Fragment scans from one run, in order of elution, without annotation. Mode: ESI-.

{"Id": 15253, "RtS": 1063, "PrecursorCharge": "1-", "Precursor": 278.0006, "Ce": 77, "ions": [[61.989, 999], [63.806, 602], [72.906, 542], [101.735, 644], [130.054, 617], [155.211, 637], [227.626, 657]]}

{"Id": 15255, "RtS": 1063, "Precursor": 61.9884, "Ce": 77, "ions": [[45.994, 62], [61.988, 999]]}

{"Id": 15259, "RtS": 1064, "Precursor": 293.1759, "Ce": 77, "ions": [[87.993, 78], [110.143, 66], [220.147, 448], [221.155, 999], [236.105, 380], [274.881, 484]]}

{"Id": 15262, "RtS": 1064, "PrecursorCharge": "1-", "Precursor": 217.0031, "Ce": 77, "ions": [[59.014, 999], [87.692, 104], [106.190, 116], [174.993, 290]]}

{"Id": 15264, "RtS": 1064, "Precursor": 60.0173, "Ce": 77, "ions": [[60.017, 999]]}

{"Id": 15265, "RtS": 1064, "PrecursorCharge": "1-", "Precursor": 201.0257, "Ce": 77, "ions": [[59.014, 999], [157.036, 61], [201.027, 53]]}

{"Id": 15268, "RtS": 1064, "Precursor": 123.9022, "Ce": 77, "ions": [[65.111, 62], [66.372, 64], [75.715, 56], [82.042, 61], [94.030, 152], [117.274, 64], [123.902, 999]]}

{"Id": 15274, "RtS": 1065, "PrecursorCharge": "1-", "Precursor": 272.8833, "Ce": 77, "ions": [[99.926, 345], [116.929, 999], [254.873, 35], [272.884, 80]]}

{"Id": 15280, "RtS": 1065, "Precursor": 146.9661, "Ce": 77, "ions": [[55.535, 68], [61.988, 999], [75.776, 69], [136.648, 76]]}

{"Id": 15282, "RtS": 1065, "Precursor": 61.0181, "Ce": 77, "ions": [[60.993, 8], [61.018, 999]]}

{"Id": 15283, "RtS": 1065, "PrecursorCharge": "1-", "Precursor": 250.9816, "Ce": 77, "ions": [[61.827, 743], [65.531, 999], [73.077, 846], [94.972, 842], [97.390, 741], [123.938, 766], [173.299, 760]]}

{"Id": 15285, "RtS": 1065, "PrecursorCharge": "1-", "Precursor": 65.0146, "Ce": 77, "ions": [[49.076, 28], [65.015, 999]]}

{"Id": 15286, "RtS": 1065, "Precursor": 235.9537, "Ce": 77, "ions": [[59.014, 999], [62.390, 470], [73.791, 498], [81.692, 492], [94.459, 564], [149.776, 448], [184.965, 503], [186.547, 625], [187.583, 512]]}

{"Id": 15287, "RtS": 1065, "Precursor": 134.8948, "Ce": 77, "ions": [[55.952, 62], [99.926, 121], [122.981, 62], [134.895, 999]]}

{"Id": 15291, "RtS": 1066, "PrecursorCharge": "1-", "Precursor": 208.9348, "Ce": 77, "ions": [[53.565, 964], [58.866, 999], [62.448, 962], [64.094, 889], [81.585, 925], [94.948, 958], [111.013, 907], [114.571, 960]]}

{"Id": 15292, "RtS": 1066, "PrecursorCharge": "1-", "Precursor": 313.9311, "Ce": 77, "ions": [[53.695, 67], [61.988, 999], [92.226, 68], [94.413, 64], [116.622, 69], [116.676, 62], [121.678, 68], [127.423, 63], [139.657, 63], [155.663, 67]]}

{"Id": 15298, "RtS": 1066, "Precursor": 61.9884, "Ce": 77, "ions": [[45.994, 71], [61.988, 999]]}

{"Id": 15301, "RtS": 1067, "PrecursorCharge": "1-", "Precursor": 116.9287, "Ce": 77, "ions": [[59.014, 15], [73.030, 44], [99.926, 310], [116.929, 999]]}

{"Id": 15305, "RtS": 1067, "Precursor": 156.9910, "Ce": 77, "ions": [[59.014, 999], [129.899, 93]]}

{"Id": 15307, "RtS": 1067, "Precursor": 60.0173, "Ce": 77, "ions": [[59.014, 6], [59.986, 5], [60.017, 999]]}

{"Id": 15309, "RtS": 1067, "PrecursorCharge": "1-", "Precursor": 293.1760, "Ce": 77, "ions": [[63.946, 76], [118.109, 91], [220.147, 517], [221.154, 999], [236.105, 855], [274.882, 588], [293.179, 112]]}

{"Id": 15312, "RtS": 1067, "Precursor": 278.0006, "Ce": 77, "ions": [[61.989, 999], [81.917, 799], [125.838, 692], [260.185, 712]]}

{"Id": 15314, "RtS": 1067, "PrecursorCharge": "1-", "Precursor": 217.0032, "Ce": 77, "ions": [[59.014, 999], [118.926, 125], [146.012, 121], [174.993, 271], [217.004, 200]]}

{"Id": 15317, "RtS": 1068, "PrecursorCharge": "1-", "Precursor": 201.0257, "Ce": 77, "ions": [[59.014, 999], [157.036, 72], [201.026, 40]]}

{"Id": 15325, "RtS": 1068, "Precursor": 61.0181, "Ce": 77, "ions": [[60.993, 11], [61.018, 999]]}

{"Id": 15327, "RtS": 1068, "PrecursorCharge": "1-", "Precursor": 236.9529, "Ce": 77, "ions": [[98.977, 31], [99.926, 327], [116.929, 999], [143.898, 34], [177.904, 30], [194.982, 52]]}

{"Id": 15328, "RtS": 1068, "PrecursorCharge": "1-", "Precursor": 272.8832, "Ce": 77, "ions": [[99.926, 433], [116.929, 999], [165.858, 40], [236.863, 55], [254.875, 46], [272.884, 103]]}

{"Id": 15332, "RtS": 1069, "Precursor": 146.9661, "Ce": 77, "ions": [[51.706, 74], [56.169, 82], [61.988, 999], [76.098, 71], [87.009, 87]]}

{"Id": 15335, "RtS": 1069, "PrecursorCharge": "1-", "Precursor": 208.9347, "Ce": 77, "ions": [[52.929, 859], [53.005, 908], [62.500, 999], [66.408, 856], [193.018, 953]]}

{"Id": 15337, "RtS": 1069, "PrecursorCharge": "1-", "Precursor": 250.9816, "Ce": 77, "ions": [[53.919, 709], [53.957, 741], [65.028, 681], [80.907, 761], [93.987, 999], [100.015, 776], [106.917, 740], [108.104, 725], [115.932, 770], [171.115, 683], [214.862, 678], [220.117, 763], [225.042, 743], [227.239, 646]]}

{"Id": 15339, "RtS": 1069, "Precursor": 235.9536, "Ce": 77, "ions": [[51.255, 554], [54.475, 480], [59.014, 999], [82.837, 534], [93.651, 530], [102.465, 562], [229.712, 576]]}

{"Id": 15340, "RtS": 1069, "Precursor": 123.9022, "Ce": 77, "ions": [[41.015, 152], [94.030, 103], [123.902, 999]]}

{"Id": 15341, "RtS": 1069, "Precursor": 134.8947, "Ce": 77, "ions": [[41.949, 59], [99.926, 78], [134.895, 999]]}

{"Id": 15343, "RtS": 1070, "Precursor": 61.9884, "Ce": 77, "ions": [[45.994, 66], [61.988, 999]]}

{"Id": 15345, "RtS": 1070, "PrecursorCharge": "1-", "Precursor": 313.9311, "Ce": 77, "ions": [[61.988, 999], [107.855, 78], [155.462, 81]]}

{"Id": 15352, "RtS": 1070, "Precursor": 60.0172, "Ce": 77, "ions": [[60.017, 999]]}

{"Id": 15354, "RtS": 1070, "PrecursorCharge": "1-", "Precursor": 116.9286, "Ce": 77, "ions": [[62.009, 16], [73.030, 32], [99.009, 19], [99.926, 367], [116.929, 999]]}

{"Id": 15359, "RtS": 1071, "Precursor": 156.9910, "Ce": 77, "ions": [[47.355, 110], [59.014, 999], [79.166, 119], [115.485, 119], [137.191, 108], [147.257, 118]]}

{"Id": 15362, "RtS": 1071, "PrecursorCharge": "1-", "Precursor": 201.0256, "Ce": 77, "ions": [[59.014, 999], [157.036, 67], [201.026, 56]]}

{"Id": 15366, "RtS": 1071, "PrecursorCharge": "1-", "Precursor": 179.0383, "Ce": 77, "ions": [[47.786, 752], [51.333, 815], [64.277, 804], [73.905, 999]]}

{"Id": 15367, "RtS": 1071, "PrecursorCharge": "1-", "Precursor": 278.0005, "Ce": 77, "ions": [[52.207, 992], [72.497, 827], [76.395, 872], [77.519, 924], [89.609, 984], [95.281, 836], [127.241, 999]]}

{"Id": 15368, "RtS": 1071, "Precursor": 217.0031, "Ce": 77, "ions": [[57.508, 164], [59.014, 999], [67.531, 164], [68.876, 178], [140.278, 151], [174.993, 296], [209.802, 198]]}

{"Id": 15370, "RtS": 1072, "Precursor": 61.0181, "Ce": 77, "ions": [[60.993, 6], [61.018, 999]]}

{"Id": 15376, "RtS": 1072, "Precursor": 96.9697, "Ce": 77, "ions": [[78.959, 999], [96.970, 293]]}

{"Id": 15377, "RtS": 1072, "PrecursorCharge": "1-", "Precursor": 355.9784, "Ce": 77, "ions": [[55.435, 187], [61.988, 999], [65.509, 246], [65.682, 250], [76.976, 203], [105.060, 193], [110.754, 231], [117.271, 221], [197.716, 250], [231.547, 222]]}

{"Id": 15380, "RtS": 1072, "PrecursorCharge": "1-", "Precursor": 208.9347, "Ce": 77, "ions": [[60.639, 762], [68.031, 857], [75.022, 999], [75.676, 959], [161.771, 781], [167.135, 947]]}

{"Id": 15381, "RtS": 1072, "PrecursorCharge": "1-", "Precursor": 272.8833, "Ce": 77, "ions": [[76.970, 34], [99.926, 321], [116.929, 999], [173.913, 35], [272.884, 116]]}

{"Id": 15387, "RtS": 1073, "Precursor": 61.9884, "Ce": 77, "ions": [[45.994, 70], [61.988, 999]]}

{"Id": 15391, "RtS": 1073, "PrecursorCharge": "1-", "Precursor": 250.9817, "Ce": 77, "ions": [[51.052, 947], [72.354, 867], [166.671, 999], [196.993, 975]]}

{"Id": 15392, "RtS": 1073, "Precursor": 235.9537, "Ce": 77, "ions": [[59.014, 999], [77.944, 816], [127.126, 894], [202.969, 796]]}

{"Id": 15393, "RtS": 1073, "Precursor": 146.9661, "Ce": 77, "ions": [[57.770, 64], [61.988, 999], [64.647, 70], [86.965, 53], [136.409, 54]]}

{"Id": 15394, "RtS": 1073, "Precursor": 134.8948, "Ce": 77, "ions": [[82.866, 54], [99.926, 136], [134.895, 999]]}

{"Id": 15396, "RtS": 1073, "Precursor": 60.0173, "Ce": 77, "ions": [[60.017, 999]]}

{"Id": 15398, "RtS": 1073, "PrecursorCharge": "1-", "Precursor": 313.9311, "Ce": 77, "ions": [[51.259, 66], [61.988, 999], [64.369, 80], [66.739, 77], [149.785, 80], [225.286, 72]]}

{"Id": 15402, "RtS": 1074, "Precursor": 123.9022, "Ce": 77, "ions": [[41.015, 108], [82.041, 64], [94.030, 106], [123.902, 999]]}

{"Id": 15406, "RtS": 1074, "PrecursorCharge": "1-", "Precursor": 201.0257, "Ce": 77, "ions": [[59.014, 999], [157.036, 65], [201.026, 67]]}

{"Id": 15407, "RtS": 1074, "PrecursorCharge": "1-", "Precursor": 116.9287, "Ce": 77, "ions": [[67.896, 14], [73.030, 36], [99.926, 349], [116.929, 999]]}

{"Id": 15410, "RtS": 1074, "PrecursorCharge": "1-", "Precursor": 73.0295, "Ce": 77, "ions": [[57.631, 53], [73.030, 999]]}

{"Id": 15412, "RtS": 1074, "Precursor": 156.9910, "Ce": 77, "ions": [[44.077, 136], [45.294, 142], [46.538, 147], [59.014, 999], [61.843, 108], [65.315, 118], [78.446, 101], [95.276, 118]]}

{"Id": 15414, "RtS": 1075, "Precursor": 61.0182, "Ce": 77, "ions": [[60.993, 8], [61.018, 999]]}

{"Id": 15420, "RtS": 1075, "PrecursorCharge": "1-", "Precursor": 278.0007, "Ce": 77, "ions": [[61.161, 813], [69.229, 999], [81.797, 834], [136.955, 909], [169.219, 995]]}

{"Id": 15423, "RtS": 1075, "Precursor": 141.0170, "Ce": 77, "ions": [[59.014, 999]]}

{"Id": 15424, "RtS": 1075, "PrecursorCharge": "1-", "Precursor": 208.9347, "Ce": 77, "ions": [[61.915, 947], [118.676, 989], [138.203, 999], [187.396, 965]]}

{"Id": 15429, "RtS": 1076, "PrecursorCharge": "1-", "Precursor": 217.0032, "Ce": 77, "ions": [[59.014, 999], [95.010, 246], [125.980, 149], [137.837, 173], [171.799, 163]]}

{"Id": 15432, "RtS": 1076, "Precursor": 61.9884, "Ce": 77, "ions": [[45.994, 55], [61.988, 999]]}

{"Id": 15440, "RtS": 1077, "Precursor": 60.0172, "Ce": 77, "ions": [[60.017, 999]]}

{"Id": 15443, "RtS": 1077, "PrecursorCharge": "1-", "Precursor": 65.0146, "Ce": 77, "ions": [[64.007, 38], [65.015, 999]]}

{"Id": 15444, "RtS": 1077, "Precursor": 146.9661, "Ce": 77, "ions": [[48.146, 51], [52.997, 45], [59.296, 51], [61.988, 999], [62.978, 52], [129.612, 47]]}

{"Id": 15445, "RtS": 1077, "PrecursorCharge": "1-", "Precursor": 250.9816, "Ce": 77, "ions": [[59.760, 729], [61.817, 780], [83.121, 722], [95.911, 914], [120.740, 999], [210.927, 923]]}

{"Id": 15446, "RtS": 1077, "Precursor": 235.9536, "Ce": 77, "ions": [[54.974, 749], [61.988, 999], [66.047, 821], [78.899, 757], [91.924, 779]]}

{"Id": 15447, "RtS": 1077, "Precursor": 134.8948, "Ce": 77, "ions": [[89.945, 58], [99.926, 116], [109.952, 57], [134.895, 999]]}

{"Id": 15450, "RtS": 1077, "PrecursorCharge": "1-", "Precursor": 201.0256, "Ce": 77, "ions": [[59.014, 999], [82.998, 32], [157.037, 56], [169.012, 32], [201.026, 57]]}

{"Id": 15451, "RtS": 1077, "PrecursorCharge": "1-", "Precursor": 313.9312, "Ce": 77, "ions": [[55.103, 66], [61.988, 999], [78.163, 77], [92.739, 69], [117.668, 65]]}

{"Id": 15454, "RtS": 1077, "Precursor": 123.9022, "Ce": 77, "ions": [[41.014, 81], [94.030, 113], [123.902, 999]]}

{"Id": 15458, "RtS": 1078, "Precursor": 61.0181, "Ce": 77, "ions": [[60.993, 7], [61.018, 999]]}

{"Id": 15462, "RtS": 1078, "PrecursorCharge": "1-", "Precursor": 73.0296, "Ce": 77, "ions": [[52.991, 59], [73.030, 999]]}

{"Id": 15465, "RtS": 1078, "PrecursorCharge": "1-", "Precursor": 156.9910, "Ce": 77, "ions": [[59.014, 999], [87.046, 98], [130.041, 128]]}

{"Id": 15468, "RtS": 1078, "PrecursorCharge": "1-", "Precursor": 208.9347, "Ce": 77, "ions": [[58.727, 999], [72.961, 707], [117.190, 718], [136.411, 798]]}

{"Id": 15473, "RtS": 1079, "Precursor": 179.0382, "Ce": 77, "ions": [[43.842, 999]]}

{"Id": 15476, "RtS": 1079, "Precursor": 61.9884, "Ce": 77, "ions": [[45.994, 72], [61.988, 999]]}

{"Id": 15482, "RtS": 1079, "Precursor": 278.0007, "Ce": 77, "ions": [[61.439, 717], [61.988, 865], [86.621, 778], [87.031, 732], [126.809, 735], [208.025, 740], [242.427, 999]]}

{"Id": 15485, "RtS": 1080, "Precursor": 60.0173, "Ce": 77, "ions": [[60.017, 999]]}

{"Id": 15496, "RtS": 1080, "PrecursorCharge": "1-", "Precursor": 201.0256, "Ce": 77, "ions": [[59.014, 999], [65.009, 33], [94.970, 42], [157.036, 59], [201.026, 74]]}

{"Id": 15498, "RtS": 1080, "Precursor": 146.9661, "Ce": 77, "ions": [[42.435, 33], [48.890, 33], [50.642, 38], [61.988, 999], [69.705, 31], [72.653, 39], [78.048, 33]]}

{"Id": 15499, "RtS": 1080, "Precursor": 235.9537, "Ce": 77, "ions": [[58.332, 845], [149.354, 714], [156.822, 999]]}

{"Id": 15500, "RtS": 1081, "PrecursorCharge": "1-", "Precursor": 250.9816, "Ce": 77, "ions": [[108.079, 999], [109.132, 872], [132.838, 828], [135.835, 846]]}

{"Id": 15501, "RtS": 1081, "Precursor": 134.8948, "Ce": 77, "ions": [[54.481, 39], [83.630, 46], [99.926, 113], [134.895, 999]]}

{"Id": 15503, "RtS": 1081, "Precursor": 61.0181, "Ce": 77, "ions": [[61.018, 999]]}

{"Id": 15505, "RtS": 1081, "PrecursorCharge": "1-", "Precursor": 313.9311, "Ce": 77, "ions": [[61.988, 999], [97.432, 71], [138.397, 76]]}

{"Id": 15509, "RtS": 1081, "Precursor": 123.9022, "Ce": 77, "ions": [[45.012, 66], [47.073, 78], [74.073, 76], [94.030, 119], [123.902, 999]]}

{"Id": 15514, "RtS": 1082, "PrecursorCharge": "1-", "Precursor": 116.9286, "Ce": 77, "ions": [[58.895, 15], [73.030, 26], [99.926, 347], [116.929, 999]]}

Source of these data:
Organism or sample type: Escherichia coli
MS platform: Thermo Orbitrap Exploris 240
Strain: clinical isolate
Material: bacterial cell pellet
Treatment: untreated growth control
Time: 4 h
Title: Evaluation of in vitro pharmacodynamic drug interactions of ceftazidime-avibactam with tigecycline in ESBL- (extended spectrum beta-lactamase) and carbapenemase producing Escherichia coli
